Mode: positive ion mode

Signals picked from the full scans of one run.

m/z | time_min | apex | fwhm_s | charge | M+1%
838.724 | 5.12 | 4.2e1 | 5 | - | -
425.196 | 5.12 | 3.5e1 | 3 | - | -
112.017 | 5.12 | 1.7e1 | 5 | - | -
552.253 | 5.13 | 4.6e1 | 5 | 1 | 44
351.067 | 5.14 | 3.3e1 | 6 | - | -
177.054 | 5.14 | 1.9e1 | 3 | - | -
191.144 | 5.15 | 3.0e1 | 3 | - | -
594.267 | 5.17 | 3.9e1 | 8 | - | -
588.316 | 5.18 | 8.3e1 | 3 | - | -
594.255 | 5.18 | 4.9e1 | 4 | - | -
336.182 | 5.19 | 3.7e1 | 3 | - | -
607.152 | 5.19 | 3.1e1 | 3 | - | -
297.223 | 5.20 | 4.4e1 | 3 | - | -
128.949 | 5.20 | 3.3e1 | 3 | - | -
799.180 | 5.21 | 5.7e1 | 4 | - | -
110.018 | 5.21 | 1.5e1 | 10 | - | -
503.186 | 5.22 | 4.7e1 | 3 | - | -
655.183 | 5.22 | 3.6e1 | 4 | - | -
357.132 | 5.22 | 3.1e1 | 4 | - | -
786.205 | 5.23 | 1.9e1 | 4 | - | -
128.953 | 5.24 | 4.4e1 | 4 | - | -
401.159 | 5.25 | 4.8e1 | 6 | - | -
796.302 | 5.25 | 2.1e1 | 4 | - | -
105.034 | 5.26 | 3.6e1 | 3 | - | -
355.097 | 5.26 | 3.3e1 | 4 | - | -
891.167 | 5.27 | 4.3e1 | 3 | - | -
149.019 | 5.28 | 1.7e1 | 4 | - | -
538.254 | 5.28 | 1.6e1 | 4 | - | -
149.026 | 5.29 | 3.2e1 | 4 | - | -
1009.194 | 5.30 | 3.4e1 | 4 | - | -
330.073 | 5.30 | 3.1e1 | 4 | - | -
713.237 | 5.30 | 2.4e1 | 3 | - | -
588.071 | 5.31 | 7.7e1 | 3 | - | -
757.189 | 5.31 | 6.9e1 | 3 | - | -
1531.292 | 5.31 | 6.6e1 | 3 | - | -
1041.171 | 5.31 | 4.8e1 | 2 | - | -
522.244 | 5.32 | 6.7e1 | 5 | - | -
130.969 | 5.33 | 4.7e1 | 4 | - | -
158.004 | 5.33 | 2.7e1 | 14 | - | -
541.120 | 5.33 | 1.7e1 | 4 | - | -
845.202 | 5.34 | 7.1e1 | 3 | - | -
469.041 | 5.34 | 2.9e1 | 6 | - | -
948.455 | 5.34 | 2.2e1 | 4 | - | -
536.263 | 5.34 | 2.2e1 | 3 | - | -
351.070 | 5.36 | 5.7e1 | 2 | - | -
128.953 | 5.36 | 4.9e1 | 5 | - | -
993.258 | 5.37 | 3.4e1 | 4 | - | -
141.960 | 5.39 | 4.2e1 | 32 | - | -
520.223 | 5.39 | 3.3e1 | 5 | - | -
835.255 | 5.40 | 8.4e1 | 3 | - | -
128.950 | 5.40 | 4.7e1 | 5 | - | -
111.983 | 5.41 | 2.1e1 | 4 | - | -
815.199 | 5.41 | 2.0e1 | 5 | - | -
347.074 | 5.42 | 2.0e1 | 4 | - | -
721.054 | 5.44 | 3.7e1 | 3 | - | -
186.954 | 5.44 | 3.3e1 | 8 | - | -
154.992 | 5.45 | 1.4e1 | 5 | - | -
283.155 | 5.48 | 5.1e1 | 4 | - | -
112.017 | 5.48 | 2.2e1 | 8 | - | -
175.148 | 5.50 | 5.9e1 | 2 | - | -
509.134 | 5.50 | 3.9e1 | 3 | - | -
128.950 | 5.50 | 4.9e1 | 16 | - | -
141.959 | 5.50 | 4.1e1 | 4 | - | -
834.237 | 5.51 | 2.8e1 | 3 | - | -
963.279 | 5.51 | 2.7e1 | 5 | - | -
110.017 | 5.51 | 1.6e1 | 13 | - | -
179.140 | 5.52 | 1.9e1 | 3 | - | -
830.162 | 5.53 | 1.7e1 | 4 | - | -
759.198 | 5.54 | 7.8e1 | 4 | 1 | 45
671.191 | 5.54 | 7.3e1 | 3 | - | -
714.203 | 5.54 | 4.2e1 | 3 | - | -
285.166 | 5.54 | 2.5e1 | 6 | - | -
775.175 | 5.54 | 2.5e1 | 4 | - | -
771.206 | 5.56 | 4.8e1 | 5 | - | -
641.186 | 5.56 | 1.7e1 | 4 | - | -
761.221 | 5.57 | 3.4e1 | 3 | - | -
716.176 | 5.57 | 2.7e1 | 4 | - | -
557.161 | 5.58 | 7.5e1 | 4 | - | -
433.235 | 5.58 | 2.6e1 | 3 | - | -
751.064 | 5.58 | 2.6e1 | 3 | - | -
141.958 | 5.60 | 3.6e1 | 7 | - | -
111.984 | 5.63 | 2.1e1 | 15 | - | -
468.228 | 5.65 | 7.2e1 | 5 | - | -
130.967 | 5.66 | 6.3e1 | 47 | - | -
186.959 | 5.66 | 3.5e1 | 8 | - | -
519.242 | 5.66 | 3.3e1 | 2 | - | -
771.230 | 5.67 | 5.5e1 | 2 | - | -
787.241 | 5.67 | 2.5e1 | 4 | - | -
209.080 | 5.67 | 1.6e1 | 3 | - | -
508.083 | 5.68 | 2.5e1 | 3 | - | -
743.244 | 5.68 | 2.3e1 | 3 | - | -
437.156 | 5.69 | 6.6e1 | 3 | - | -
419.143 | 5.69 | 5.9e1 | 4 | - | -
769.191 | 5.69 | 3.8e1 | 4 | - | -
112.961 | 5.70 | 1.7e1 | 8 | - | -
115.967 | 5.70 | 1.5e1 | 4 | - | -
112.019 | 5.71 | 2.0e1 | 4 | - | -
739.181 | 5.72 | 5.3e1 | 3 | - | -
773.241 | 5.73 | 6.8e1 | 5 | - | -
741.193 | 5.73 | 4.2e1 | 3 | - | -
111.986 | 5.75 | 2.3e1 | 6 | - | -
158.003 | 5.76 | 3.1e1 | 17 | - | -
186.956 | 5.78 | 3.7e1 | 7 | - | -
115.963 | 5.79 | 1.9e1 | 4 | - | -
754.257 | 5.83 | 3.2e1 | 3 | - | -
219.100 | 5.84 | 5.1e1 | 3 | - | -
759.198 | 5.84 | 2.9e1 | 4 | - | -
113.964 | 5.85 | 6.8e1 | 111 | - | -
1310.279 | 5.87 | 7.0e1 | 5 | - | -
141.958 | 5.87 | 5.3e1 | 5 | - | -
165.028 | 5.89 | 1.7e1 | 3 | - | -
775.200 | 5.91 | 5.3e1 | 3 | - | -
831.223 | 5.91 | 3.5e1 | 3 | - | -
171.145 | 5.91 | 1.7e1 | 4 | - | -
329.981 | 5.92 | 8.8e1 | 3 | - | -
139.036 | 5.92 | 7.2e1 | 5 | - | -
121.030 | 5.93 | 4.2e1 | 5 | - | -
439.165 | 5.93 | 1.9e1 | 3 | - | -
1137.069 | 5.94 | 4.9e1 | 3 | - | -
689.209 | 5.94 | 6.1e1 | 4 | - | -
358.141 | 5.94 | 5.1e1 | 4 | - | -
311.124 | 5.95 | 3.6e1 | 4 | - | -
100.507 | 5.95 | 1.5e1 | 5 | - | -
1048.637 | 5.98 | 2.7e1 | 3 | - | -
158.004 | 5.98 | 2.4e1 | 5 | - | -
687.191 | 5.99 | 3.4e1 | 4 | - | -
422.228 | 6.02 | 4.6e1 | 3 | - | -
141.960 | 6.02 | 3.7e1 | 8 | - | -
115.965 | 6.02 | 2.2e1 | 27 | - | -
186.956 | 6.03 | 3.4e1 | 7 | - | -
112.015 | 6.03 | 2.5e1 | 26 | - | -
719.222 | 6.05 | 1.8e1 | 3 | - | -
469.109 | 6.05 | 6.2e1 | 4 | - | -
158.004 | 6.06 | 3.7e1 | 7 | - | -
775.199 | 6.07 | 8.1e1 | 4 | - | -
353.085 | 6.08 | 4.5e1 | 6 | - | -
599.122 | 6.08 | 3.5e1 | 4 | - | -
982.948 | 6.08 | 1.9e1 | 2 | - | -
527.146 | 6.11 | 4.8e1 | 4 | - | -
331.078 | 6.11 | 5.1e1 | 5 | - | -
828.279 | 6.11 | 1.6e1 | 3 | - | -
1461.311 | 6.13 | 2.8e1 | 3 | - | -
629.126 | 6.14 | 8.2e1 | 3 | 1 | 36
570.341 | 6.14 | 1.9e1 | 6 | - | -
141.961 | 6.16 | 4.0e1 | 4 | - | -
130.005 | 6.16 | 1.7e1 | 13 | - | -
130.966 | 6.18 | 6.2e1 | 6 | - | -
102.017 | 6.18 | 1.5e1 | 7 | - | -
171.996 | 6.22 | 2.0e1 | 7 | - | -
442.262 | 6.22 | 2.3e1 | 3 | - | -
186.957 | 6.23 | 3.3e1 | 4 | - | -
823.331 | 6.24 | 3.3e1 | 4 | 1 | 55
643.166 | 6.25 | 3.2e1 | 3 | - | -
141.958 | 6.26 | 4.4e1 | 7 | - | -
331.081 | 6.29 | 4.5e1 | 3 | - | -
110.016 | 6.29 | 2.3e1 | 4 | - | -
169.977 | 6.31 | 1.7e1 | 9 | - | -
431.136 | 6.32 | 8.9e1 | 4 | - | -
806.323 | 6.32 | 4.7e1 | 2 | - | -
509.142 | 6.32 | 3.4e1 | 4 | - | -
714.286 | 6.33 | 6.2e1 | 2 | - | -
161.134 | 6.33 | 5.8e1 | 4 | - | -
209.154 | 6.33 | 4.3e1 | 4 | - | -
422.270 | 6.33 | 3.3e1 | 2 | - | -
215.167 | 6.33 | 2.0e1 | 4 | - | -
895.269 | 6.33 | 2.0e1 | 2 | - | -
847.256 | 6.33 | 1.7e1 | 5 | - | -
130.968 | 6.35 | 5.7e1 | 8 | - | -
186.957 | 6.36 | 4.1e1 | 6 | - | -
115.969 | 6.37 | 1.8e1 | 15 | - | -
442.268 | 6.38 | 3.6e1 | 3 | - | -
158.002 | 6.38 | 3.2e1 | 5 | - | -
600.330 | 6.40 | 3.8e1 | 4 | - | -
824.290 | 6.41 | 7.6e1 | 4 | 1 | 51
778.221 | 6.41 | 7.5e1 | 5 | - | -
556.156 | 6.41 | 7.4e1 | 4 | - | -
281.225 | 6.41 | 6.7e1 | 3 | 1 | 29
810.269 | 6.41 | 6.3e1 | 3 | - | -
817.190 | 6.41 | 4.8e1 | 5 | - | -
177.057 | 6.41 | 3.6e1 | 4 | - | -
418.074 | 6.41 | 2.3e1 | 3 | - | -
629.086 | 6.41 | 2.2e1 | 4 | - | -
255.210 | 6.42 | 8.0e1 | 4 | - | -
1539.446 | 6.42 | 3.8e1 | 3 | - | -
833.149 | 6.42 | 3.6e1 | 3 | - | -
521.269 | 6.42 | 3.5e1 | 4 | - | -
186.958 | 6.46 | 3.4e1 | 4 | - | -
158.002 | 6.49 | 2.9e1 | 7 | - | -
111.985 | 6.49 | 2.4e1 | 8 | - | -
1461.787 | 6.50 | 1.6e1 | 4 | - | -
405.117 | 6.51 | 3.1e1 | 3 | - | -
102.011 | 6.54 | 1.5e1 | 3 | - | -
141.962 | 6.54 | 4.8e1 | 10 | - | -
699.194 | 6.56 | 2.5e1 | 3 | - | -
112.014 | 6.56 | 2.5e1 | 10 | - | -
112.957 | 6.57 | 1.5e1 | 10 | - | -
186.955 | 6.58 | 3.6e1 | 7 | - | -
157.999 | 6.58 | 2.5e1 | 3 | - | -
169.975 | 6.58 | 1.5e1 | 7 | - | -
111.981 | 6.60 | 2.5e1 | 5 | - | -
